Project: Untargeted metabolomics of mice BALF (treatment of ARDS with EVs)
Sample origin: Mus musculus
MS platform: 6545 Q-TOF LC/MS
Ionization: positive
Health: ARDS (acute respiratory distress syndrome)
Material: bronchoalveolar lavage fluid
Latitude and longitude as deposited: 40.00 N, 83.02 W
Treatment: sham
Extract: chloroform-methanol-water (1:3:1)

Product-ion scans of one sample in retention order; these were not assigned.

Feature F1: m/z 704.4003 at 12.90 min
118.9293:1
643.9918:1
670.3095:1
689.7110:1
690.5132:1
693.9442:1
694.5683:1
702.8314:2
704.4007:100

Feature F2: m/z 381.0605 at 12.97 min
103.0772:42
116.0669:6
118.9804:18
184.0439:10
193.0537:53
233.0666:46
235.1339:28
241.0913:55
245.0788:45
265.1642:63
266.9545:55
279.0288:54
279.0807:99
291.1647:72
305.1564:100
309.0226:62
326.2709:30
330.8423:18
337.0095:71
345.1567:60
349.0502:18
349.1868:77

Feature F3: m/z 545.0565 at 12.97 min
67.0159:2
80.9472:3
89.0604:7
121.0479:4
123.0528:4
133.0873:5
144.0727:6
177.1161:5
188.1055:2
195.1393:3
225.1346:2
233.0688:2
462.7138:3
523.0324:2
529.0489:2
532.0358:2
533.5391:2
533.9744:3
534.0346:5
534.2964:2
542.6229:2
545.0555:100

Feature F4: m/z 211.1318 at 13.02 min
68.9834:14
80.9470:65
95.0871:12
95.8852:6
98.9863:30
98.9990:5
107.0861:32
135.0790:100
135.1221:4
148.9442:23
162.9363:46
166.9371:34
175.1119:51
175.1541:5
178.9597:87
181.0621:23
192.0928:7
192.9390:12

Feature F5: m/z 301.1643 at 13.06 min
95.0877:2
113.0560:1
189.0276:1
223.0655:3
229.1434:14
231.9488:2
236.9255:1
255.1090:1
264.9255:1
265.1461:2
265.9357:2
273.1305:12
282.9314:1
301.1630:100

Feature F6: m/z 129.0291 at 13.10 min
68.9788:3
83.0451:1
84.9603:9
97.0047:15
100.9316:9
100.9499:1
101.0086:8
101.0404:1
101.0645:1
109.0234:6
112.9744:2
113.0345:2
129.0303:100

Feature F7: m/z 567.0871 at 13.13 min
89.0599:1
124.0782:2
133.0840:4
190.1225:2
250.8228:3
254.1450:3
265.1426:2
287.1835:3
371.2217:1
375.7363:1
386.4728:1
490.0874:2
515.3132:2
515.6611:2
520.7509:2
534.9807:1
557.8301:3
562.0656:1
564.8343:1
567.0863:100

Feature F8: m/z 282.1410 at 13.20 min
81.9569:4
137.0287:6
138.0508:7
213.9454:3
214.0471:3
238.1423:3
238.9020:1
245.9504:1
250.1785:25
250.8633:1
261.8178:2
264.1261:11
264.1958:1
265.1097:5
282.1391:100

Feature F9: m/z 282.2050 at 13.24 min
57.0681:3
109.9925:2
146.8579:3
238.1485:1
250.1796:100
250.9074:1
251.0177:2
251.1772:1
253.9168:3
264.1301:4
282.2061:15

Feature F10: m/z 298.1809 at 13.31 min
107.0881:13
119.0876:39
147.1172:32
149.0976:7
149.1805:13
160.9615:28
161.0059:2
180.0222:13
192.0005:32
195.0989:14
214.9291:26
223.0996:38
224.0722:27
234.9593:8
238.0860:14
238.1758:6
248.1503:9
251.0986:13
252.1635:100
266.1602:89
266.2451:5
267.9830:5

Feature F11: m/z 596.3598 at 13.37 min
99.0427:6
105.0706:100
111.0410:31
119.0486:10
121.0681:6
133.0859:5
133.0990:7
151.1150:6
177.1083:4
208.1686:5
210.1874:16
226.0116:9
226.1773:5
228.1978:4
275.0202:5
332.2638:5
413.0472:5
415.7633:7
440.0518:8
476.2975:4
517.0163:7
560.2058:5

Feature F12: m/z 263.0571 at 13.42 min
51.9404:94
58.9579:100
84.9591:47
93.0699:64
98.9767:42
129.0533:33
134.0119:64
156.8877:27
170.9592:83
177.0008:37
182.8900:60
183.2292:24
184.9728:63
201.0542:48
203.0532:40
212.9419:28
217.1038:23
219.0943:28
226.8971:40
230.9585:46
236.9129:57
263.0574:63

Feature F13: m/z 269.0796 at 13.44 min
55.0185:28
57.0676:12
98.9770:77
113.0555:25
121.0677:49
138.9903:24
149.1302:49
152.9660:23
153.0379:14
158.9751:20
160.9192:28
167.0590:11
190.9437:24
190.9917:45
192.9380:35
204.8852:47
205.0504:83
215.1373:41
218.9331:100
219.9756:12
232.9464:30
240.9093:53

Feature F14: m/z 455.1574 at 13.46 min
73.0292:21
105.0679:16
129.0037:23
145.0482:34
155.0178:16
167.0186:18
171.0155:18
181.0994:17
185.0217:23
211.0945:29
212.1499:13
213.0025:22
215.0421:95
217.1197:16
245.0655:25
267.1255:17
317.1591:15
335.0983:100
336.1077:12
400.8595:14
422.4497:22
437.1633:35

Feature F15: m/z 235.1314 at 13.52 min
55.0153:23
58.0641:100
75.0902:87
109.0646:62
109.0903:12
138.9460:3
155.0035:62
175.0255:25
184.9750:29
202.9645:40
202.9991:51
218.1402:31

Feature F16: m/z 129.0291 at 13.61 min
52.9489:4
56.9423:11
61.0260:5
64.9770:4
68.9828:19
72.9354:6
76.9989:6
83.0077:3
84.0652:5
84.9600:6
85.0224:8
95.0063:5
97.0048:100
97.0392:1
97.0556:1
100.9321:2
100.9543:4
105.9209:6
107.0100:3
109.0237:4

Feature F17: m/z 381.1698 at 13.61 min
80.0518:10
84.9564:13
100.1099:18
111.0433:8
185.0942:5
194.0503:9
209.0789:5
223.0945:4
227.1776:7
259.0923:6
275.1244:8
277.0472:15
281.1640:9
293.2115:8
317.1450:12
319.1215:4
321.2170:4
323.1466:13
333.1156:4
345.3011:6
348.9761:6
381.1709:100

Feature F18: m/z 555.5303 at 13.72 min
114.0776:2
256.2639:11
281.2648:7
282.2623:100
283.2656:2
555.5315:85

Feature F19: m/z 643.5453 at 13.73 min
182.0753:4
202.1025:3
274.2751:30
275.0528:2
275.2800:5
281.2678:3
282.2607:100
283.2662:17
299.2696:4
300.2743:30
301.2819:5
325.2737:3
326.2686:48
330.1983:3
344.2773:10
369.2783:3
370.2776:81
371.2717:5
505.1387:2
607.5227:61
625.5302:8
643.5525:5

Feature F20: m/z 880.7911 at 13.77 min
81.0327:3
99.0433:4
133.0828:9
169.0825:3
193.1201:3
223.1360:3
282.2628:100
283.2658:4
300.2882:5
315.1924:4
326.2743:12
344.2309:3
385.2365:5
581.5239:45
607.5103:6
757.4559:4
815.3922:3
817.4460:3
861.7812:7
862.7788:35
863.7802:6
880.7943:33

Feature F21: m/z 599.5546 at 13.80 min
86.0972:2
114.0696:3
256.2594:1
281.2574:5
282.2625:100
282.3219:3
282.3416:1
283.2699:3
300.2911:2
301.2939:1
325.2716:2
325.2936:2
326.2870:50
536.5167:1
581.5231:3
599.5553:67

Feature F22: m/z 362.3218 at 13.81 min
71.0839:1
88.0769:1
89.0580:1
102.0943:1
132.1033:1
158.0964:1
256.2642:12
300.2911:24
300.7939:1
301.2670:1
301.2920:1
318.3040:1
326.2902:2
344.2988:8
362.3266:100

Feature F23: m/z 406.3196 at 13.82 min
70.0648:9
114.0707:17
172.1151:9
256.2651:100
257.2694:9
274.2733:11
282.2579:13
282.9951:3
292.0913:6
300.2849:34
318.3031:6
326.2832:22
336.7931:12
344.2948:81
344.7192:4
345.3011:5
346.1671:4
362.3206:8
370.1395:6
370.1767:5
375.0127:12
388.3044:46

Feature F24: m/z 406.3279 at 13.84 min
81.0688:2
88.0729:2
111.0424:3
114.0706:1
136.0505:1
190.1240:2
193.0481:1
256.2643:20
257.0859:1
257.2661:4
282.2599:4
299.2768:1
300.2662:4
300.2903:20
301.2945:2
306.8706:2
326.2852:3
327.0259:1
344.2966:18
362.3097:2
388.3148:9
406.3340:100

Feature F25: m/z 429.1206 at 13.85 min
57.0707:2
61.0118:2
80.9463:1
93.0714:2
98.0517:1
137.0933:2
149.0254:3
193.0500:10
207.0672:3
228.1746:1
263.1242:1
285.8837:2
295.1964:1
315.1238:2
325.0735:5
341.0680:13
364.9251:1
385.0932:46
385.1526:1
386.1024:1
410.2878:1
429.1200:100

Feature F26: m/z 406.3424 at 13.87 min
70.0616:1
70.9787:1
133.0881:1
146.0983:2
146.1148:2
256.2656:11
257.2674:2
282.2584:1
286.9401:2
300.2902:38
301.2901:1
318.3019:1
326.2885:4
344.3068:12
345.2753:1
345.3043:2
362.3268:3
370.3013:2
388.3051:10
406.3476:100

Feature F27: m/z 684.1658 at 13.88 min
81.0340:1
125.0553:2
131.0724:2
133.0989:2
139.0802:3
143.0824:3
185.0935:3
187.1108:3
188.1016:3
194.8636:2
229.1230:2
303.1738:2
498.1662:3
521.1418:13
522.1430:2
579.1453:2
594.1722:33
595.1660:4
620.1512:3
638.1599:100
639.1581:3
639.4402:1

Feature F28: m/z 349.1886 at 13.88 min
60.0805:38
67.0528:43
98.1046:37
187.0244:26
191.9757:27
210.1513:31
219.0547:32
228.2315:54
239.1293:79
243.0886:71
245.1398:49
255.1575:94
257.1358:50
259.1180:49
261.0987:75
269.1562:50
271.1545:53
271.9981:54
299.1475:100
313.1005:33
317.1653:88
331.2664:35

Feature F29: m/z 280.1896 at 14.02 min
84.9571:20
97.8886:4
176.0149:2
184.0722:8
215.0259:5
259.0618:17
259.1188:1
262.2162:8
270.0310:5
280.1882:100

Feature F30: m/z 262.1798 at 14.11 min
196.1149:4
197.0322:8
198.1074:14
198.1282:4
198.9397:9
199.1661:12
209.1545:8
213.0189:3
214.2181:7
227.0420:7
230.0528:15
230.0728:12
231.0608:10
244.0471:8
244.9424:9
245.0493:27
245.1760:5
262.1790:100

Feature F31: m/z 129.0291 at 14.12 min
55.0523:14
56.9424:27
56.9658:12
67.0124:3
68.9817:14
76.9941:12
79.0147:18
83.0056:12
83.0269:1
83.0495:10
84.9593:42
85.0139:10
97.0038:100
98.9761:21
98.9938:4
100.9518:29
107.0056:5
111.0323:23
111.0798:1
115.0153:6

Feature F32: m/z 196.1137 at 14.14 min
134.1087:9
163.9939:15
164.0406:1
165.9383:11
168.0708:3
177.9521:11
177.9998:1
196.1112:100

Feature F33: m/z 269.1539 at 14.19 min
69.0321:20
69.0688:52
80.9475:32
152.9860:2
200.9587:12
206.8746:19
213.0164:12
215.1777:12
218.9356:100
219.0180:4
232.9853:16
237.1472:18

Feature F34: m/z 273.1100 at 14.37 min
84.9609:100
85.0105:5
89.0610:50
105.0327:23
111.0803:26
114.9721:82
131.0012:40
144.9630:44
150.9337:18
153.0655:29
160.9752:83
163.0947:13
167.1028:4
180.8806:23
181.0988:30
186.9198:27
187.1501:27
195.0673:16
208.9249:25
209.0789:5
241.0917:12
242.9840:11

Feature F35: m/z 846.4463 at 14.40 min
69.0355:2
107.0878:1
119.0866:100
119.1267:1
120.0882:3
135.0804:29
141.0927:2
147.0659:3
188.9198:2
217.1261:1
277.1073:1
281.1401:21
282.1386:2
397.2032:1
402.1483:1
415.2126:67
416.2143:1
437.1966:1
787.1105:2
812.4957:1
837.9401:2
839.2906:3

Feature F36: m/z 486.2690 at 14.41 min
80.9462:3
89.0611:11
119.0862:100
135.0774:5
144.0752:12
155.0511:6
184.1295:4
198.9421:7
201.0531:6
217.0353:6
262.0867:4
279.2154:4
307.1369:4
327.1030:5
338.9508:5
351.1122:3
359.1862:4
381.2456:3
395.0750:9
430.8971:3
441.2133:22
441.4642:4

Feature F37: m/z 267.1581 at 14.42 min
84.9593:32
98.0346:45
98.9834:62
101.0208:18
111.0771:27
141.1234:74
165.8844:100
172.8630:50
186.9870:84
188.9651:9
207.1747:49
249.1395:28

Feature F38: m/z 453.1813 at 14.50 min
57.0698:31
80.9464:13
123.0418:34
124.9878:14
169.0458:10
185.0074:17
186.2240:27
192.1123:22
195.9041:12
205.0789:11
208.1845:19
221.1120:16
242.2863:21
295.1011:50
303.1159:18
319.1169:29
351.1674:77
360.9294:22
379.2085:15
397.1649:36
406.8321:10
407.2280:100

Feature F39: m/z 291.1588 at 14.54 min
88.0729:2
133.0849:1
134.9257:4
165.0845:2
224.9155:2
235.0484:1
258.9026:2
258.9379:3
258.9719:6
259.0258:4
259.1374:1
259.7137:1
272.9152:2
273.1434:2
281.8977:1
291.1574:100

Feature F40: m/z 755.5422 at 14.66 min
253.9453:1
366.7203:1
663.1397:1
671.3085:1
680.7889:1
691.0142:1
696.4603:1
709.0914:1
723.3132:1
723.7462:1
723.8818:2
724.0393:1
737.5856:1
739.3201:1
744.4058:4
747.9296:5
749.4253:6
749.5043:1
751.0289:2
755.5416:100

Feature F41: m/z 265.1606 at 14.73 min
101.0333:17
137.0292:23
139.0460:54
151.1137:18
168.8636:39
173.0999:98
173.1449:5
187.0253:100
187.1472:25
190.0941:30
194.9613:36
200.9538:9
202.8849:36
204.8965:25
209.1156:42
221.0771:60
221.1161:3
228.9192:39
232.9623:48
232.9807:15
247.1688:41
247.2124:4

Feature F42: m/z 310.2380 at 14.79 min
154.0550:1
210.1613:1
213.1609:1
249.1857:1
265.1830:2
277.9571:1
278.1374:2
278.2141:2
278.9831:2
293.1819:1
293.2100:1
295.0366:1
301.7243:1
308.7356:1
310.2367:100

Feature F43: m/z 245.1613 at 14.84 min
71.0870:6
81.0564:11
83.0868:6
94.0737:2
96.0887:3
96.9734:2
107.0877:3
109.0865:16
135.1197:2
136.1206:9
137.0034:3
137.1174:17
152.1462:2
181.1079:100
195.0468:2
197.0307:3
199.1167:12
208.9587:6
213.0277:4
213.0573:3
213.1331:18
236.9892:4

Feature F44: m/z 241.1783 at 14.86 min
61.0421:7
87.0772:1
99.0807:7
125.0992:5
181.0440:5
208.9037:3
209.0840:3
222.9566:6
223.0320:2
223.2002:4
241.1788:100

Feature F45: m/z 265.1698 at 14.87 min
71.0838:42
80.9478:49
84.9593:52
85.0105:2
97.9932:11
99.0806:12
125.0166:35
186.9742:12
186.9929:16
188.0863:16
197.0863:100
198.1662:3
201.0794:80
217.8828:7
219.1831:16
253.0326:36

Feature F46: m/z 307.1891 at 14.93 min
59.0486:6
80.9467:25
84.9598:18
97.0634:10
109.0628:9
123.0778:12
123.1143:9
160.9909:20
165.1258:11
187.1472:13
197.0853:67
231.0811:7
235.0930:16
236.8574:5
243.0493:10
256.9689:6
274.9236:17
275.1218:8
287.1529:5
289.0903:6
289.2140:6
307.1895:100

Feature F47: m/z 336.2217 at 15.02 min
133.0582:1
171.0623:1
303.8938:2
303.9180:2
303.9786:2
304.2271:2
304.9296:2
305.1565:3
311.1820:3
318.0580:2
318.1294:3
319.1911:2
319.2413:1
336.2220:100

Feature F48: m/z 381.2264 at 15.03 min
159.0798:6
295.1918:3
296.2961:1
313.0728:2
327.1611:1
333.0466:4
333.2993:1
347.1638:2
348.8230:1
349.0892:2
349.1246:2
349.1673:2
364.7584:7
365.2513:2
365.2842:5
365.7548:4
381.2256:100

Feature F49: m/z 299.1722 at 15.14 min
92.0522:3
183.0918:77
183.1272:4
197.1097:3
198.1212:2
204.8857:3
210.0802:24
211.0874:100
221.0645:2
229.0980:3
229.8669:1
253.1355:8
256.1199:3
257.1239:4
268.2618:1
271.1516:3

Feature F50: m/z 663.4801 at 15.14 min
57.0706:3
127.1121:4
139.0775:4
209.0826:3
263.1662:3
267.1539:5
293.2088:3
294.2121:4
337.2068:3
383.1355:2
418.2265:3
495.2655:16
496.0974:3
497.3858:6
512.2070:4
519.8795:3
521.3612:2
549.4913:2
551.3265:22
607.3944:9
626.8104:3
663.4833:100

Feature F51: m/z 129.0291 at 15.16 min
56.9413:15
68.9822:7
69.0685:2
73.0657:2
76.1016:2
79.0128:26
84.9602:11
85.0237:11
97.0051:100
97.0572:1
100.9330:4
100.9533:3
109.0247:11
118.0698:13

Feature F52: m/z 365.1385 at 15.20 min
307.2709:1
332.9012:1
333.1927:8
333.8771:1
348.3186:2
365.1388:100

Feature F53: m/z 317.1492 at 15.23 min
60.0830:93
84.9603:26
85.0631:26
109.1018:28
135.1158:34
149.0582:30
149.1011:26
151.1139:62
185.0427:100
205.9063:23
211.9522:26
236.9679:27
238.0669:69
239.1322:88
252.9095:23
254.2453:43
256.2615:19
262.0824:44
271.2821:67
281.2570:28
283.0451:36
300.1703:18

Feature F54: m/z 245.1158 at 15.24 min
57.0702:13
74.9287:74
98.0533:11
98.9934:10
99.0697:42
105.0337:27
109.0993:29
110.1030:25
131.0898:42
149.1369:29
160.1164:20
164.1477:100
173.0776:30
177.9585:25
181.1047:28
182.0434:10
183.0137:99
197.0315:48
199.0626:73
213.0229:72
227.0359:15
245.1180:89

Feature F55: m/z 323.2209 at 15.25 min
163.1605:1
175.0952:2
266.9916:1
276.9349:1
278.2513:2
290.8697:1
290.9267:2
290.9726:2
291.0913:2
291.1931:8
292.0062:1
295.1726:3
305.1057:1
305.1725:2
305.1924:2
305.8948:1
306.2708:1
321.2923:1
323.2219:100

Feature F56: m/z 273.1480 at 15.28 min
57.0686:30
67.0549:100
67.0756:6
67.0976:2
95.0870:5
98.9776:25
110.1034:24
111.0432:59
111.0694:4
176.9124:57
180.9415:46
184.8605:23
195.0354:8
196.1383:31
204.8942:8
208.9362:25
211.1458:18
218.0676:2
237.0776:2
240.1001:10
254.9137:5
255.0878:62

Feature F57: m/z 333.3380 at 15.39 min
58.0659:6
91.0549:13
92.0578:6
240.2698:7
241.2735:14
333.3370:100

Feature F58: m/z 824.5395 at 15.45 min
86.0947:2
146.9790:2
476.3123:1
694.4351:2
756.5449:3
758.5515:2
792.0597:1
792.5315:1
817.9136:1
822.5204:1
824.5413:100

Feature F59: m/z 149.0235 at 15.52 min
84.9598:37
102.9483:2
116.9864:100
117.0259:1
117.9688:2
121.0046:2
133.0769:2
149.0233:11

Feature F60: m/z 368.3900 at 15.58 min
68.9114:1
123.1172:3
254.1106:2
305.2093:1
319.0346:12
320.0278:1
332.9906:3
336.1158:2
336.1877:1
350.2980:2
368.3907:100

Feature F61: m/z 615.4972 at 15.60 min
101.0592:2
335.1189:1
455.3425:2
469.3505:1
471.3664:2
521.5788:1
524.2731:1
596.0591:3
597.1904:2
613.8526:3
615.5005:100

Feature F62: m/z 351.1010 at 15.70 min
110.0567:15
135.0454:10
136.0843:16
151.0792:7
175.0620:100
179.1416:15
179.1595:4
245.2233:41
254.8658:13
257.0114:6
261.1700:28
319.1898:14
319.2177:5
339.9557:5

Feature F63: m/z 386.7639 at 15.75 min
74.0966:2
85.0987:4
86.0959:9
87.1003:2
95.0843:3
119.0867:9
120.0890:6
123.1149:4
135.0790:4
146.1068:3
152.1108:3
248.0142:3
258.1375:4
293.1777:12
294.1832:11
295.1962:100
296.1981:21
322.2097:3
342.1578:3
354.2386:2
355.2033:2
355.2315:3
